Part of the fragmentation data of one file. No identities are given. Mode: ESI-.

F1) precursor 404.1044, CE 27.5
(61.9883;100)

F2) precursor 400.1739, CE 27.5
(50.0795;12)
(59.0138;35)
(61.9883;46)
(121.0298;100)
(171.2145;11)
(277.1477;14)
(313.0714;30)

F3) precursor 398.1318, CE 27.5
(63.9998;3)
(96.9601;4)
(99.9259;72)
(100.9259;5)
(115.9209;17)
(116.9289;12)
(118.8998;100)
(119.9000;8)
(134.8948;10)
(135.9026;22)
(141.9370;3)
(150.8898;9)
(336.3957;2)
(362.1560;19)
(363.1588;3)
(364.6909;2)
(367.8352;2)
(398.1321;77)

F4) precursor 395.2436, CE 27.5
(59.0136;2)
(78.9589;3)
(110.9854;2)
(135.0300;3)
(227.2017;76)
(228.2047;8)
(277.2172;100)
(278.2206;13)

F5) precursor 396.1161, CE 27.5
(96.9601;4)
(99.9258;58)
(100.9260;3)
(115.9209;11)
(116.9286;11)
(118.8998;100)
(119.8999;7)
(134.8948;7)
(135.9025;18)
(150.8896;8)
(360.1398;12)
(361.1422;2)
(396.1162;44)

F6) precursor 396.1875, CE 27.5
(59.0138;100)
(61.9883;37)

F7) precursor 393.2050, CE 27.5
(59.0137;4)
(75.0087;7)
(78.9590;35)
(95.0502;2)
(96.9601;3)
(96.9696;3)
(98.9068;2)
(110.9853;56)
(152.9960;7)
(167.0117;2)
(185.0220;100)
(186.0250;3)
(195.1389;3)
(225.1860;29)
(226.1887;2)
(277.2172;2)
(295.2276;22)

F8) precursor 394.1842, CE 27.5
(61.9883;100)
(394.1856;2)

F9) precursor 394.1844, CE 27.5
(61.9883;100)
(78.9591;24)
(394.1841;2)

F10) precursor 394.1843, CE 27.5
(61.9883;100)

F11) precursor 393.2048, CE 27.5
(59.0137;4)
(78.9590;37)
(96.9600;6)
(110.9852;46)
(152.9959;8)
(167.0116;2)
(185.0219;100)
(186.0255;2)
(225.1859;29)
(226.1896;3)
(323.7758;2)

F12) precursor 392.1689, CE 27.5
(61.9883;100)
(392.1698;2)

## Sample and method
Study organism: Pterocarpus macrocarpus
Mass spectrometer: Q Exactive
Dataset: Reference metabolome of Pterocarpus macrocarpus, several tissues, redundant spectra removed
